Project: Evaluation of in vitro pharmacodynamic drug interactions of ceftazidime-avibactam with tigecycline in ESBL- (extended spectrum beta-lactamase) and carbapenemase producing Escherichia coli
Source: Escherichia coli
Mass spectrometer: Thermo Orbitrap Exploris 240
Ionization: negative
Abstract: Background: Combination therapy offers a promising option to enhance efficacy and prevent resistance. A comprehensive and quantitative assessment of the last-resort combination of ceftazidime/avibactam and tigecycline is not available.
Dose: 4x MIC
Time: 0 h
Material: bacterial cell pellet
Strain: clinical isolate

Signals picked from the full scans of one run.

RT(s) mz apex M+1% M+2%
42 848.5339 2.6e5 - -
42 396.3489 2.5e5 - -
42 485.4582 2.4e5 - -
42 343.3222 2.4e5 - -
42 441.3954 2.4e5 - -
42 282.2441 2.3e5 - -
42 324.2915 2.2e5 - -
42 413.3280 2.1e5 - -
42 487.4371 2.1e5 - -
42 543.4996 2.0e5 - -
42 543.4639 1.9e5 - -
42 455.3747 1.9e5 - -
42 385.2966 1.8e5 - -
42 469.3900 1.7e5 - -
42 483.4425 1.7e5 - -
42 445.3903 1.6e5 - -
42 457.3540 1.6e5 - -
42 555.4999 1.3e5 - -
43 233.1913 1.7e6 23 -
43 417.3229 1.2e6 37 -
43 406.2354 1.0e6 17 -
43 389.2918 8.9e5 23 -
43 317.1398 8.8e5 - -
43 453.3954 8.6e5 41 -
43 372.3126 7.9e5 - -
43 455.3172 7.5e5 39 -
43 417.2515 5.3e5 - -
43 443.3749 4.9e5 - -
43 412.3439 4.3e5 - -
43 387.3488 4.3e5 - -
43 661.6869 4.3e5 51 -
43 435.3155 4.2e5 - -
43 370.2969 4.1e5 - -
43 223.1341 3.9e5 - -
43 403.3436 3.8e5 - -
43 529.3173 3.4e5 - -
43 301.2751 2.8e5 - -
43 471.4060 1.9e5 - -
43 497.3278 1.8e5 - -
43 487.4003 1.7e5 - -
43 320.1619 1.0e6 - -
43 349.2423 9.5e5 - -
43 408.2148 7.1e5 - -
43 262.1815 6.8e5 - -
43 714.5786 6.6e5 - -
43 359.2807 5.8e5 - -
43 246.1501 4.4e5 - -
43 317.2699 4.4e5 - -
43 359.3173 4.2e5 - -
43 686.5480 3.8e5 - -
43 387.2762 3.1e5 - -
43 399.3485 2.9e5 - -
43 347.2267 2.2e5 - -
43 314.0781 2.0e5 - -
43 457.2966 2.0e5 - -
44 337.3115 1.9e6 27 -
44 321.2109 1.4e6 - -
44 298.1661 7.9e5 - -
44 381.3381 6.6e5 - -
44 489.3255 6.2e5 - -
44 423.3850 6.0e5 - -
44 700.5631 5.2e5 - -
44 415.3073 3.9e5 - -
44 388.2249 3.9e5 - -
44 408.2065 3.8e5 - -
44 375.3123 3.1e5 - -
44 371.2809 2.7e5 - -
44 447.2396 1.9e5 - -
45 353.2162 2.1e6 - -
45 167.1443 1.7e6 - -
45 295.2643 1.3e6 26 -
45 714.4520 1.3e6 55 -
45 700.4360 1.2e6 42 -
45 239.1654 1.1e6 - -
45 656.5004 1.0e6 - -
45 437.2412 8.1e5 - -
45 623.5981 6.5e5 - -
45 787.5123 4.0e5 - -
45 435.2252 3.8e5 - -
45 365.2375 3.2e5 - -
45 415.2494 3.2e5 - -
45 315.2542 2.8e5 - -
45 333.2288 2.8e5 - -
45 343.2858 2.6e5 - -
45 379.2527 2.3e6 15 -
45 353.2009 1.8e6 - -
45 425.2584 1.7e6 - -
45 249.1498 1.7e6 - -
45 309.2802 1.5e6 - -
45 191.1080 1.5e6 - -
45 567.5360 1.3e6 53 -
45 254.1400 1.2e6 - -
45 426.2171 1.2e6 - -
45 397.2269 1.1e6 - -
45 565.5203 7.6e5 - -
45 240.0594 7.5e5 - -
45 469.2842 7.5e5 - -
45 70.8167 7.4e5 - -
45 134.8948 7.4e5 - -
45 225.1498 6.4e5 - -
45 377.2374 6.0e5 - -
45 314.1612 5.9e5 - -
45 285.1708 5.7e5 - -
45 219.1028 5.3e5 - -
45 70.8162 4.3e5 - -
45 183.0108 4.0e5 - -
45 640.4000 3.9e5 - -
45 329.2700 3.7e5 - -
45 333.2650 2.8e5 - -
45 553.5202 2.7e5 - -
45 347.2080 2.7e5 - -
46 351.2212 2.0e6 - -
46 539.5045 1.8e6 32 -
46 353.3067 8.5e5 - -
46 120.9013 7.8e5 - -
46 686.4202 6.6e5 - -
46 349.2055 5.8e5 - -
46 403.2497 3.7e5 - -
46 329.2336 3.2e5 - -
46 337.2367 3.1e5 - -
46 355.2864 3.0e5 - -
46 235.1342 2.7e5 - -
46 259.2281 2.7e5 - -
46 291.2178 1.9e5 - -
46 537.4887 1.2e6 26 -
46 63.8088 8.5e5 - -
46 628.4690 7.7e5 - -
46 275.2229 7.1e5 - -
46 206.1188 6.2e5 - -
46 461.2943 5.8e5 - -
46 179.1079 5.4e5 - -
46 177.0922 5.2e5 - -
46 199.1341 4.6e5 - -
46 345.2286 4.3e5 - -
46 375.2759 3.4e5 - -
46 341.3062 3.2e5 - -
47 511.4733 1.2e6 47 -
47 169.0872 1.0e6 - -
47 233.0820 7.3e5 - -
47 283.1553 4.2e5 - -
47 405.2134 2.5e5 - -
48 355.3222 4.8e5 - -
48 195.0777 4.4e5 - -
48 137.0245 4.4e5 - -
48 301.1658 4.2e5 - -
48 163.0766 2.6e5 - -
48 331.2129 2.4e5 - -
48 149.0610 8.9e5 - -
48 759.5170 8.5e5 34 -
48 249.1861 8.1e5 - -
48 743.4865 8.0e5 54 -
48 771.5173 8.0e5 45 -
48 283.2280 6.1e5 - -
48 361.1874 3.9e5 - -
48 197.1185 3.8e5 - -
48 313.2750 3.4e5 - -
48 283.1105 2.3e5 - -
49 79.9438 1.5e6 - -
49 295.2279 1.2e6 15 -
49 251.2018 1.2e6 - -
49 277.1846 1.1e6 - -
49 211.1705 9.4e5 - -
49 201.0139 8.4e5 - -
49 663.4238 7.0e5 40 -
49 731.4863 6.1e5 - -
49 82.8345 5.9e5 - -
49 223.1705 3.7e5 - -
49 347.1713 2.4e5 - -
50 665.4398 2.1e6 34 -
50 299.2593 1.6e6 21 -
50 722.5063 1.2e6 32 -
50 789.5282 8.8e5 48 -
50 83.0584 7.0e5 - -
50 705.4705 5.3e5 55 -
50 80.0553 4.5e5 - -
50 247.1705 4.4e5 - -
50 287.1864 3.9e5 - -
50 293.2124 3.0e5 - -
50 309.1531 2.6e5 - -
50 79.7198 2.3e5 - -
50 255.1968 1.5e6 19 -
50 761.4970 1.0e6 45 -
50 99.0452 5.1e5 - -
50 761.5325 4.4e5 - -
50 689.4395 4.0e5 - -
50 313.2387 3.7e5 - -
50 325.2386 2.8e5 - -
50 83.1699 2.7e5 - -
50 333.2074 2.6e5 - -
50 85.9491 2.4e5 - -
50 243.1238 2.3e5 - -
50 111.0453 2.2e5 - -
50 379.2342 2.2e5 - -
50 257.1761 2.1e5 - -
50 153.0923 2.1e5 - -
51 271.2280 1.6e6 20 -
51 763.5127 1.3e6 40 10
51 735.4812 1.2e6 36 -
51 183.1392 8.5e5 - -
51 257.1396 5.0e5 - -
51 285.1345 4.9e5 - -
51 247.1916 4.3e5 - -
51 379.1981 4.3e5 - -
51 421.2450 4.1e5 - -
51 317.2123 3.9e5 - -
51 733.4670 3.6e5 - -
51 229.1446 3.6e5 - -
51 321.1556 3.5e5 - -
51 311.2231 3.1e5 - -
51 195.1028 2.9e5 - -
51 707.4866 2.8e5 - -
51 285.2437 2.7e5 - -
51 303.1815 2.6e5 - -
51 363.2394 2.6e5 - -
51 273.2072 2.6e5 - -
51 313.2021 2.5e5 - -
51 315.1817 2.4e5 - -
51 253.1813 2.3e5 - -
51 638.5384 2.0e5 - -
51 207.1393 1.9e5 - -
51 139.0766 1.8e5 - -
51 287.1503 1.7e5 - -
51 291.1453 1.4e5 - -
51 148.9527 1.1e5 - -
51 155.0715 1.6e6 - -
51 311.1865 1.6e6 - -
51 113.0609 1.4e6 - -
51 195.1392 1.2e6 - -
51 362.2918 1.1e6 19 -
51 241.1810 7.5e5 - -
51 241.1083 6.3e5 - -
51 243.1967 6.0e5 - -
51 363.2030 4.8e5 - -
51 315.1968 4.7e5 - -
51 257.2124 4.6e5 - -
51 106.0412 4.3e5 - -
51 251.1291 4.1e5 - -
51 298.0249 4.0e5 - -
51 229.1810 3.9e5 - -
51 97.0659 3.8e5 - -
51 333.1561 3.5e5 - -
51 305.1969 2.9e5 - -
51 321.1920 2.8e5 - -
51 137.0609 2.7e5 - -
51 95.0503 2.5e5 - -
51 183.0219 2.0e5 - -
51 319.1767 1.9e5 - -
51 213.1134 1.3e5 - -
52 236.1055 1.3e6 - -
52 305.1607 8.9e5 - -
52 269.1396 8.1e5 - -
52 169.1236 7.2e5 - -
52 227.1654 4.7e5 - -
52 259.1551 3.5e5 - -
52 329.1528 2.8e5 - -
52 275.1503 2.1e5 - -
52 233.1759 1.9e5 - -
52 285.2074 1.9e5 - -
52 245.1396 1.7e5 - -
52 259.1915 1.2e5 - -
52 299.1865 1.0e5 - -
53 348.2760 1.1e6 - -
53 209.1548 1.0e6 - -
53 213.1498 9.2e5 - -
53 76.4998 9.0e5 - -
53 155.1079 5.5e5 - -
53 129.0922 5.0e5 - -
53 712.4920 3.9e5 57 -
53 215.1654 3.1e5 - -
53 201.1498 2.1e5 - -
53 185.1185 2.0e5 - -
53 231.1604 1.9e5 - -
53 220.1467 1.8e5 - -
53 201.1134 1.7e5 - -
53 266.0744 1.7e5 - -
53 343.2131 1.6e5 - -
53 261.1346 1.6e5 - -
53 481.2574 2.0e6 23 -
53 253.1447 2.0e6 16 -
53 483.2732 1.2e6 - -
53 242.1763 1.2e6 - -
53 520.3046 5.4e5 - -
53 700.4915 4.9e5 52 -
53 494.2890 3.4e5 - -
53 266.0785 2.9e5 - -
53 173.1184 2.4e5 - -
53 169.0984 2.3e5 - -
53 704.5132 2.3e5 - -
53 729.5261 2.1e5 - -
53 123.9022 2.1e5 - -
53 292.2131 1.9e5 - -
53 186.1137 1.8e5 - -
53 181.0983 1.5e5 - -
53 480.3101 1.3e5 - -
53 319.1301 7.6e4 - -
54 634.4451 1.3e6 35 -
54 718.5291 1.1e6 - -
54 632.4293 8.2e5 38 -
54 674.4759 4.2e5 65 -
54 691.5110 4.2e5 32 -
54 676.4922 2.5e5 - -
54 606.4139 1.8e5 - -
54 416.3750 1.8e5 - -
54 134.8650 1.7e5 - -
54 134.8663 1.7e5 - -
54 73.3853 1.4e5 - -
54 676.4548 1.3e5 - -
54 121.0296 1.3e5 - -
54 79.5020 1.3e5 - -
54 648.4604 1.2e5 - -
54 102.0561 1.2e5 - -
54 136.8633 1.2e5 - -
54 313.0997 8.0e4 - -
55 704.4868 4.4e5 46 -
55 132.8680 3.8e5 - -
55 76.6114 3.6e5 - -
55 658.4449 3.1e5 45 -
55 79.6145 2.7e5 - -
55 76.2760 2.0e5 - -
55 79.7260 1.1e5 - -
55 73.6093 9.2e4 - -
55 61.0181 2.3e6 - -
55 728.5229 4.7e5 - -
55 730.5025 3.6e5 42 -
55 730.5388 2.4e5 - -
55 758.5333 2.2e5 48 -
55 306.0766 1.6e5 - -
55 125.9004 9.4e4 - -
56 663.4799 1.6e6 22 5
56 703.5108 1.0e6 - -
56 79.9438 5.7e5 - -
56 79.3906 3.7e5 - -
56 691.4999 2.7e5 - -
56 688.5310 2.0e5 - -
56 79.5020 1.3e5 - -
56 133.0143 8.2e4 - -
56 732.5183 2.9e5 45 -
56 191.0199 1.9e5 - -
56 82.5052 9.3e4 - -
56 747.5612 8.0e4 - -
57 217.0032 1.2e5 - -
57 83.1699 1.1e5 - -
57 714.5485 8.8e4 - -
58 740.5232 2.7e5 52 -
58 201.0256 1.9e5 - -
58 354.2040 1.8e5 - -
58 731.5420 1.3e5 - -
58 249.1358 4.4e5 10 -
58 390.1808 1.6e5 - -
58 415.3072 1.2e5 - -
58 79.7260 1.0e5 - -
58 199.1090 9.7e4 - -
59 378.2171 1.2e5 - -
59 372.1605 7.7e4 - -
60 340.1882 7.6e5 17 -
60 376.1651 5.7e5 22 32
60 134.8948 8.5e5 - -
61 61.9884 1.7e6 - -
61 342.2402 4.1e5 - -
63 141.0171 1.1e6 - -
63 165.0228 1.9e5 - -
63 243.1715 1.8e5 - -
63 314.2088 1.3e5 - -
64 403.1841 1.9e5 21 -
65 230.9827 9.1e4 - -
65 135.8949 1.4e5 - -
67 136.8918 4.0e5 - -
67 171.8319 7.8e4 - -
68 134.8948 1.2e6 - -
68 141.0171 8.2e5 - -
68 132.9003 8.0e4 - -
70 223.0285 8.8e4 - -
70 61.0181 2.2e6 - -
70 165.0561 8.3e5 - -
71 83.0251 4.0e5 - -
71 352.2135 3.1e5 - -
71 338.1978 1.0e5 - -
71 61.0181 2.2e6 - -
71 106.0411 1.2e6 - -
71 171.8320 1.2e5 - -
72 111.0201 2.1e6 - -
72 109.0408 6.3e5 - -
72 132.0569 4.2e5 - -
72 235.1215 1.5e5 - -
72 144.0568 1.3e5 - -
72 134.0725 1.2e5 - -
73 61.9884 2.2e6 - -
73 167.8369 3.3e5 - -
73 169.8338 3.0e5 - -
73 313.0788 8.3e4 - -
75 147.0678 1.9e5 - -
75 194.9060 1.9e5 - -
75 160.9357 1.3e5 - -
76 239.1261 1.1e5 - -
76 363.1852 8.1e4 - -
76 172.9581 7.9e5 - -
76 76.4999 6.1e5 - -
76 253.1115 1.7e5 - -
76 770.4947 1.3e5 - -
76 133.9919 1.1e5 - -
